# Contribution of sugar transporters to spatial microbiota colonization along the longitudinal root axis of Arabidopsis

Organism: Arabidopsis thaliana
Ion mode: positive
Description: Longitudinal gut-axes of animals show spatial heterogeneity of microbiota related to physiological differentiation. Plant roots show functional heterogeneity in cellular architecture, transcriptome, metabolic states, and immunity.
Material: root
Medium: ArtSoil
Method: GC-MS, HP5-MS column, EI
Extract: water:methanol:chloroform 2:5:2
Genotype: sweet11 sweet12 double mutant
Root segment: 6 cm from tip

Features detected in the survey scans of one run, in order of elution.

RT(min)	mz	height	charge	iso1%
8.07	98.0	1.4e3	-	-
8.08	97.9	1.2e3	-	-
8.08	212.0	1.4e3	-	-
8.09	227.1	5.3e3	1	27
8.09	217.0	2.0e3	1	23
8.10	210.9	2.0e3	-	-
8.14	110.0	4.0e3	-	-
8.15	180.0	5.3e3	1	11
8.15	379.1	3.6e3	1	22
8.15	322.0	2.0e3	-	-
8.15	224.0	1.4e3	-	-
8.16	249.0	7.8e3	-	-
8.16	208.0	4.7e3	-	-
8.16	117.0	4.6e3	-	-
8.16	249.9	2.4e3	-	-
8.16	285.0	2.0e3	1	13
8.16	176.9	1.3e3	-	-
8.16	113.0	1.2e3	-	-
8.16	74.1	7.9e3	-	-
8.16	133.0	6.1e3	-	-
8.16	100.0	4.8e3	-	-
8.16	87.0	4.2e3	-	-
8.16	251.0	2.4e3	-	-
8.16	192.9	2.4e3	1	16
8.16	204.9	2.1e3	-	-
8.16	204.0	2.1e3	-	-
8.16	157.0	1.7e3	-	-
8.16	353.0	1.4e3	-	-
8.16	119.0	1.4e3	-	-
8.16	115.9	1.2e3	-	-
8.17	186.1	3.3e3	-	-
8.17	132.0	3.1e3	-	-
8.17	64.0	1.6e3	-	-
8.17	155.0	1.6e3	-	-
8.17	100.9	1.4e3	-	-
8.17	114.0	1.5e3	-	-
8.18	135.0	2.9e3	-	-
8.18	107.9	1.4e3	-	-
8.19	145.0	1.2e3	-	-
8.19	174.1	8.6e3	-	-
8.19	86.0	1.8e3	-	-
8.20	209.0	2.5e3	-	-
8.20	85.0	2.3e3	-	-
8.21	96.0	2.3e3	-	-
8.21	181.0	1.3e3	-	-
8.22	221.0	2.1e3	-	-
8.24	213.0	1.2e3	-	-
8.25	144.0	1.3e3	-	-
8.26	248.0	3.0e3	-	-
8.27	103.0	8.4e3	1	15
8.27	101.0	6.5e3	-	-
8.27	106.0	5.3e3	-	-
8.27	88.0	2.6e3	-	-
8.27	145.0	2.2e3	-	-
8.27	102.0	1.2e3	-	-
8.28	100.0	4.4e3	-	-
8.28	191.1	4.0e3	-	-
8.28	89.0	3.0e3	-	-
8.28	115.0	2.8e3	-	-
8.28	95.0	2.1e3	-	-
8.28	180.0	7.8e3	-	-
8.28	205.1	2.4e3	1	21
8.31	231.0	1.3e3	1	20
8.32	98.0	1.2e3	-	-
8.32	194.0	5.2e3	1	17
8.32	193.0	1.5e3	-	-
8.32	89.3	1.4e3	-	-
8.32	228.0	2.4e3	-	-
8.33	110.0	5.8e3	-	-
8.33	241.0	1.4e3	-	-
8.33	210.9	1.2e3	-	-
8.33	336.0	3.1e3	1	25
8.33	242.0	1.8e3	-	-
8.36	117.0	3.9e3	-	-
8.36	144.0	2.0e3	-	-
8.37	217.0	3.4e3	1	25
8.39	326.9	1.3e3	-	-
8.40	114.0	1.3e3	-	-
8.41	209.0	1.7e3	1	23
8.42	65.0	1.5e3	-	-
8.42	91.0	2.4e3	-	-
8.42	119.0	1.6e3	-	-
8.42	190.1	6.9e3	-	-
8.43	80.0	2.2e3	-	-
8.44	113.1	2.1e3	-	-
8.44	114.0	1.2e3	-	-
8.44	100.0	2.5e3	-	-
8.44	158.0	1.4e3	-	-
8.44	144.0	1.8e3	-	-
8.45	116.0	8.3e3	-	-
8.45	219.0	1.2e3	1	26
8.45	99.0	2.4e3	-	-
8.45	85.1	4.3e3	-	-
8.45	71.0	3.7e3	-	-
8.46	129.0	5.6e3	-	-
8.46	145.0	2.7e3	-	-
8.46	159.0	1.4e3	-	-
8.46	143.0	1.3e3	-	-
8.46	83.0	1.2e3	-	-
8.46	66.9	1.7e3	-	-
8.46	157.0	1.6e3	-	-
8.48	228.0	8.0e3	1	24
8.48	125.0	2.0e3	-	-
8.48	314.0	1.2e3	-	-
8.49	70.0	2.9e3	-	-
8.49	98.0	2.8e3	-	-
8.49	211.0	2.6e3	1	18
8.50	205.0	1.4e3	-	-
8.50	171.1	3.9e3	1	14
8.50	115.0	2.1e3	-	-
8.52	186.0	1.9e3	-	-
8.57	114.0	2.3e3	-	-
8.57	101.0	2.1e3	-	-
8.57	263.1	1.4e3	-	-
8.57	133.0	6.3e3	-	-
8.57	262.1	4.4e3	-	-
8.57	172.0	2.0e3	-	-
8.57	188.0	1.4e3	-	-
8.57	87.0	2.5e3	-	-
8.57	143.9	1.5e3	-	-
8.58	259.0	3.0e3	1	27
8.58	128.0	2.6e3	-	-
8.58	189.0	1.3e3	-	-
8.58	180.0	2.2e3	-	-
8.58	271.0	1.2e3	-	-
8.61	201.1	3.0e3	1	23
8.62	102.0	3.5e3	-	-
8.62	232.1	2.6e3	-	-
8.62	260.1	1.7e3	-	-
8.62	100.0	2.0e3	-	-
8.64	128.0	4.7e3	-	-
8.64	156.1	3.8e3	-	-
8.64	97.0	1.9e3	-	-
8.64	126.0	5.9e3	-	-
8.64	173.1	5.4e3	-	-
8.64	99.0	3.0e3	-	-
8.64	98.0	1.8e3	-	-
8.65	155.0	1.9e3	-	-
8.65	112.0	1.4e3	-	-
8.65	84.0	4.3e3	-	-
8.65	293.1	2.7e3	-	-
8.65	96.0	2.5e3	-	-
8.65	83.0	2.0e3	-	-
8.65	174.0	1.2e3	-	-
8.65	81.0	1.2e3	-	-
8.65	89.0	9.1e3	-	-
8.65	104.0	8.6e3	-	-
8.65	203.0	8.3e3	-	-
8.65	129.0	8.1e3	-	-
8.65	175.0	6.2e3	-	-
8.65	101.0	5.5e3	-	-
8.65	91.0	4.6e3	-	-
8.65	217.1	4.0e3	-	-
8.65	89.9	3.2e3	-	-
8.65	87.9	2.4e3	-	-
8.65	359.0	1.6e3	-	-
8.65	187.0	1.3e3	-	-
8.66	145.0	9.2e3	-	-
8.66	239.0	8.7e3	1	24
8.66	116.0	8.6e3	-	-
8.66	120.0	7.2e3	-	-
8.66	70.0	5.8e3	-	-
8.66	373.1	5.5e3	1	34
8.66	161.0	5.1e3	-	-
8.66	176.0	5.0e3	-	-
8.66	113.1	4.9e3	-	-
8.66	287.0	4.5e3	1	15
8.66	102.0	4.3e3	-	-
8.66	106.0	3.6e3	-	-
8.66	139.0	3.5e3	-	-
8.66	164.0	3.3e3	-	-
8.66	241.0	2.7e3	1	19
8.66	237.0	2.6e3	-	-
8.66	387.1	2.6e3	1	40
8.66	251.9	2.4e3	-	-
8.66	143.0	2.1e3	-	-
8.66	295.1	1.7e3	-	-
8.66	92.0	1.6e3	-	-
8.66	107.9	1.5e3	-	-
8.66	311.1	1.4e3	-	-
8.66	297.1	4.7e3	-	-
8.66	93.0	1.8e3	-	-
8.66	82.0	1.6e3	-	-
8.66	161.9	1.5e3	-	-
8.66	111.0	1.5e3	-	-
8.70	110.0	3.3e3	-	-
8.70	254.1	2.6e3	-	-
8.70	238.0	2.3e3	-	-
8.70	224.0	3.3e3	-	-
8.71	286.0	1.2e3	1	32
8.71	146.1	7.4e3	-	-
8.71	144.0	2.5e3	-	-
8.73	129.1	6.9e3	-	-
8.73	101.0	6.7e3	-	-
8.73	116.0	3.6e3	-	-
8.73	71.1	3.3e3	-	-
8.73	85.1	3.2e3	-	-
8.73	99.0	1.5e3	-	-
8.73	142.0	1.3e3	-	-
8.73	113.0	1.6e3	-	-
8.75	155.0	8.0e3	-	-
8.75	162.9	3.1e3	1	19
8.75	136.9	2.8e3	-	-
8.75	164.9	1.6e3	-	-
8.75	143.0	1.3e3	-	-
8.76	171.0	6.5e3	1	18
8.77	198.0	2.4e3	-	-
8.77	83.0	1.9e3	-	-
8.78	265.0	1.5e3	1	23
8.78	228.0	1.5e3	-	-
8.78	280.0	1.3e3	-	-
8.78	211.1	4.4e3	1	24
8.78	68.0	2.1e3	-	-
8.78	236.0	1.4e3	1	26
8.79	224.0	1.4e3	-	-
8.80	184.9	1.2e3	-	-
8.80	341.0	3.1e3	-	-
8.80	429.0	1.5e3	-	-
8.80	341.9	1.2e3	-	-
8.81	231.1	7.0e3	1	19
8.81	146.0	1.3e3	-	-
8.83	180.0	9.1e3	1	19
8.83	136.0	5.0e3	1	17
8.83	106.0	3.3e3	-	-
8.84	71.1	3.2e3	-	-
8.84	85.1	2.5e3	-	-
8.85	129.0	1.6e3	-	-
8.86	173.0	1.7e3	-	-
8.86	146.1	3.7e3	-	-
8.86	118.0	1.4e3	-	-
8.86	101.0	1.2e3	-	-
8.86	221.0	1.2e3	-	-
8.87	117.0	7.9e3	-	-
8.87	219.1	6.0e3	-	-
8.87	220.0	2.1e3	-	-
8.87	232.1	2.0e3	-	-
8.87	100.0	4.0e3	-	-
8.87	132.0	2.4e3	-	-
8.89	102.0	2.3e3	-	-
8.91	143.1	2.6e3	-	-
8.92	340.9	2.5e3	1	33
8.93	429.0	1.3e3	-	-
8.93	156.0	2.9e3	-	-
8.93	160.0	1.7e3	-	-
8.93	84.0	1.4e3	-	-
8.94	85.1	2.7e3	-	-
8.94	71.0	2.4e3	-	-
9.00	201.1	1.5e3	-	-
9.00	203.0	1.3e3	-	-
9.00	117.0	6.9e3	-	-
9.00	132.0	2.4e3	-	-
9.00	118.0	1.9e3	-	-
9.00	68.0	1.6e3	-	-
9.01	112.0	5.7e3	-	-
9.01	256.0	3.9e3	1	17
9.01	162.0	3.1e3	-	-
9.01	199.0	1.5e3	-	-
9.01	113.0	1.3e3	-	-
9.01	145.0	1.2e3	-	-
9.01	217.0	1.5e3	-	-
9.01	146.0	1.3e3	-	-
9.01	86.9	1.2e3	-	-
9.02	100.0	3.3e3	-	-
9.02	250.0	1.2e3	-	-
9.02	100.9	1.2e3	-	-
9.02	248.1	8.2e3	-	-
9.02	86.0	4.4e3	-	-
9.02	276.1	3.0e3	1	21
9.03	84.0	1.2e3	-	-
9.03	172.0	3.6e3	-	-
9.03	129.0	3.0e3	-	-
9.03	249.0	2.4e3	-	-
9.03	173.0	2.2e3	-	-
9.03	111.0	1.4e3	-	-
9.04	116.0	1.8e3	-	-
9.04	61.0	1.7e3	-	-
9.04	218.0	1.3e3	-	-
9.04	183.0	3.6e3	-	-
9.04	109.0	1.2e3	-	-
9.05	156.1	2.0e3	-	-
9.08	98.0	1.6e3	-	-
9.09	191.0	2.5e3	1	22
9.09	267.0	2.0e3	-	-
9.09	344.9	1.9e3	1	24
9.09	250.9	1.7e3	1	26
9.09	252.9	1.4e3	-	-
9.09	192.9	1.2e3	-	-
9.09	248.9	1.2e3	-	-
9.10	310.9	1.9e3	1	36
9.10	413.0	1.4e3	1	38
9.10	162.9	1.3e3	-	-
9.10	101.0	1.6e3	-	-
9.10	144.0	1.9e3	-	-
9.11	116.0	4.5e3	-	-
9.11	240.0	1.9e3	1	25
9.14	83.0	1.6e3	-	-
9.14	71.1	7.9e3	-	-
9.14	85.1	6.0e3	-	-
9.14	113.1	3.3e3	-	-
9.14	84.1	2.5e3	-	-
9.14	70.0	1.8e3	-	-
9.14	255.0	1.2e3	-	-
9.14	254.1	2.9e3	-	-
9.14	99.0	2.1e3	-	-
9.14	203.0	1.7e3	-	-
9.14	155.1	1.6e3	-	-
9.14	185.0	1.4e3	-	-
9.14	201.0	1.2e3	-	-
9.14	112.0	1.2e3	-	-
9.15	239.0	1.5e3	-	-
9.16	136.0	1.2e3	-	-
9.16	180.0	2.5e3	-	-
9.19	128.9	2.7e3	-	-
9.21	341.0	1.7e3	1	36
9.22	183.0	1.9e3	-	-
9.22	221.0	1.2e3	-	-
9.24	85.1	2.1e3	-	-
9.24	71.1	2.5e3	-	-
9.26	144.0	1.8e3	-	-
9.26	116.0	3.3e3	-	-
9.26	179.0	1.9e3	-	-
9.27	100.0	4.6e3	-	-
9.27	218.1	1.2e3	-	-
9.27	202.0	3.5e3	1	22
9.27	186.0	2.4e3	1	21
9.27	200.0	1.5e3	-	-
9.28	102.0	1.4e3	-	-
9.28	292.1	3.7e3	1	25
9.28	189.0	3.5e3	-	-
9.28	205.1	1.6e3	1	25
9.29	103.0	3.8e3	-	-
9.29	119.0	1.4e3	-	-
9.29	183.0	1.2e3	-	-
9.29	117.0	3.8e3	-	-
9.29	101.0	3.4e3	-	-
9.30	89.0	1.2e3	-	-
9.30	341.0	2.8e3	-	-
9.30	429.0	1.5e3	1	44
9.30	95.0	1.4e3	-	-
9.30	341.9	1.3e3	-	-
9.31	222.0	1.8e3	1	22
9.31	199.0	1.4e3	-	-
9.32	71.0	2.2e3	-	-
9.32	285.1	5.0e3	1	19
9.32	174.1	2.5e3	-	-
9.33	86.0	2.3e3	-	-
9.33	286.0	1.3e3	1	28
9.33	227.0	1.4e3	-	-
9.35	126.0	2.5e3	-	-
9.35	241.1	8.5e3	1	19
9.35	255.0	4.1e3	-	-
9.35	99.0	4.0e3	-	-
9.35	256.0	3.9e3	-	-
9.35	113.0	2.0e3	-	-
9.36	257.0	1.5e3	-	-
9.37	143.0	1.5e3	-	-
9.38	245.0	7.9e3	1	23
9.38	341.0	1.9e3	-	-
9.40	97.0	1.6e3	-	-
9.42	103.0	4.1e3	-	-
9.42	191.0	1.8e3	1	24
9.42	204.9	1.3e3	-	-
9.44	91.0	2.0e3	-	-
9.44	192.9	1.3e3	-	-
9.45	146.0	1.4e3	-	-
9.45	281.0	8.6e3	1	32
9.45	355.1	7.5e3	1	35
9.45	443.2	5.7e3	-	-
9.45	445.1	2.1e3	1	29
9.46	267.0	6.4e3	-	-
9.46	444.1	3.2e3	-	-
9.46	268.0	2.2e3	-	-
9.46	269.0	1.4e3	1	21
9.46	217.1	1.9e3	-	-
9.48	225.1	1.5e3	-	-
9.51	187.0	2.3e3	1	19
9.51	61.0	2.1e3	-	-
9.51	105.0	1.5e3	-	-
9.51	169.0	1.2e3	-	-
9.51	171.0	2.6e3	-	-
9.51	119.0	1.9e3	-	-
9.51	81.0	7.0e3	-	-
9.51	67.0	7.0e3	-	-
9.51	157.1	6.9e3	1	20
9.51	86.1	4.5e3	-	-
9.51	126.0	3.5e3	-	-
9.51	143.0	2.1e3	-	-
9.51	141.1	1.8e3	-	-
9.51	185.1	1.5e3	-	-
9.51	172.0	1.4e3	-	-
9.51	101.0	1.4e3	-	-
9.51	139.0	1.3e3	-	-
9.52	153.1	2.6e3	-	-
9.54	240.0	2.2e3	-	-
9.55	241.0	4.3e3	1	23
9.55	256.0	1.3e3	1	27
9.59	151.0	2.1e3	-	-
9.59	65.0	1.6e3	-	-
9.60	91.0	4.1e3	-	-
9.60	208.1	3.8e3	-	-
